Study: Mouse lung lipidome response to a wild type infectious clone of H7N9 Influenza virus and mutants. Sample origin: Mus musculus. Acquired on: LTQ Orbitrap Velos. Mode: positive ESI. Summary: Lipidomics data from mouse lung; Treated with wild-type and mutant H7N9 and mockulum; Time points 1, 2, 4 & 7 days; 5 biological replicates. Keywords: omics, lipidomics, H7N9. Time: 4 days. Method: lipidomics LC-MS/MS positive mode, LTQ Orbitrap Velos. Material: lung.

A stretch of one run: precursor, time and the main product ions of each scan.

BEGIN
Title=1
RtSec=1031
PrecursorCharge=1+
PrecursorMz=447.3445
#;m/z;rel. int.
1;99.0850;13
2;141.0821;72
3;149.1522;5
4;289.0419;100
5;293.3230;7
6;307.1578;32
7;317.2950;3
8;337.7148;4
9;342.2025;4
10;342.9948;4
11;347.9719;3
12;349.0306;3
13;366.3068;5
14;384.3110;10
15;387.2687;6
16;388.2298;3
17;389.3501;5
18;391.1324;6
19;402.3360;13
20;429.3650;32
21;430.4337;14
22;431.1213;61
END

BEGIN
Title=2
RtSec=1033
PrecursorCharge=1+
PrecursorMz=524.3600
#;m/z;rel. int.
1;104.1065;43
2;105.1098;12
3;167.9788;7
4;184.0722;100
5;185.0759;32
6;186.0766;21
7;463.2168;25
8;506.3492;8
9;524.3584;16
END

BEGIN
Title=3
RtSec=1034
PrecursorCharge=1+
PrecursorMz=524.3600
#;m/z;rel. int.
1;183.9935;32
2;185.0168;11
3;186.0348;4
4;463.2112;8
5;504.3889;4
6;505.3709;80
7;506.3638;100
8;507.2935;3
END

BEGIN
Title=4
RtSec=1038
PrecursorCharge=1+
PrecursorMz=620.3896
#;m/z;rel. int.
1;183.9896;100
2;479.3623;6
3;522.4497;4
4;560.2986;9
5;562.4451;4
6;576.4295;3
7;602.3788;16
8;603.4346;12
END

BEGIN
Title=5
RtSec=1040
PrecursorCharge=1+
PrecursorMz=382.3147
#;m/z;rel. int.
1;103.1392;100
2;175.0779;42
3;217.1655;3
4;222.1647;4
5;264.2563;4
6;294.3440;4
7;322.3049;11
8;325.2833;5
9;336.2011;5
10;337.2379;22
11;340.3485;3
12;346.2301;9
13;347.3037;7
14;350.3465;4
15;364.3263;76
16;365.2410;15
END

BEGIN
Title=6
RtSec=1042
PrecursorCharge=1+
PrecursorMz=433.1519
#;m/z;rel. int.
1;215.0648;10
2;223.0034;6
3;244.9725;8
4;271.1483;12
5;279.0755;29
6;320.9845;34
7;322.8764;5
8;335.1320;100
9;335.8610;5
10;377.0417;97
11;377.6733;4
12;415.3419;5
END

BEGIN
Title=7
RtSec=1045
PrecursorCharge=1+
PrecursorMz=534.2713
#;m/z;rel. int.
1;433.1318;100
2;433.7499;5
3;478.1572;33
4;489.0982;16
END

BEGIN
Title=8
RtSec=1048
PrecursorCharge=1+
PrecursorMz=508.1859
#;m/z;rel. int.
1;104.1072;7
2;135.1179;5
3;149.0440;7
4;184.0726;6
5;223.0623;42
6;225.0425;5
7;232.2660;4
8;281.0496;26
9;285.0107;5
10;297.0801;7
11;299.0598;25
12;310.6960;4
13;339.2896;8
14;355.0689;19
15;367.2822;100
16;460.9312;3
END

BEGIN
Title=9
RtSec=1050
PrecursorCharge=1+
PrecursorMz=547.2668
#;m/z;rel. int.
1;184.0938;9
2;293.2074;6
3;309.2093;4
4;313.3538;6
5;327.2741;7
6;339.3272;15
7;340.3098;14
8;341.2195;8
9;369.2322;5
10;403.2289;6
11;406.4465;6
12;407.3161;13
13;417.2542;10
14;442.3355;7
15;459.4219;7
16;471.5454;5
17;475.2088;5
18;476.2546;6
19;483.6906;7
20;484.4167;11
21;486.4912;10
22;487.3399;35
23;488.5024;14
24;489.4956;7
25;491.3095;46
26;501.3983;12
27;502.5071;20
28;503.2775;12
29;505.8767;5
30;511.3069;9
31;519.8216;5
32;525.0541;4
33;528.4266;44
34;529.4653;100
35;530.4221;51
36;538.8008;6
END

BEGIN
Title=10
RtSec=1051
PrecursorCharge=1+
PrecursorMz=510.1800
#;m/z;rel. int.
1;148.9918;6
2;166.9707;4
3;184.0283;24
4;223.0191;5
5;224.0945;3
6;225.0130;5
7;297.1024;6
8;299.0714;9
9;371.0899;5
10;372.0899;6
11;373.1006;26
12;446.4588;5
13;447.1587;55
14;463.5052;4
15;465.0450;100
16;491.4232;3
17;492.3780;30
18;493.3242;3
END

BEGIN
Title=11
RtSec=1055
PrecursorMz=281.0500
#;m/z;rel. int.
1;149.1408;5
2;155.1300;3
3;163.2025;5
4;170.1751;5
5;179.1750;4
6;197.2435;3
7;207.1215;5
8;219.2590;4
9;221.1012;66
10;222.0894;3
11;223.1982;4
12;235.2361;11
13;237.1831;3
14;239.2422;6
15;245.2299;32
16;246.2922;10
17;263.2024;100
18;264.2596;29
END

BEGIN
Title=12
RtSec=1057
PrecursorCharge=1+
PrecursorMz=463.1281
#;m/z;rel. int.
1;196.9860;9
2;297.1382;14
3;308.3139;4
4;309.3709;3
5;363.3502;4
6;381.3210;4
7;399.3566;3
8;403.2674;8
9;405.2002;10
10;417.4468;4
11;418.3531;7
12;419.3556;9
13;420.2223;14
14;427.2632;8
15;444.3273;16
16;445.4422;66
17;446.1577;100
END
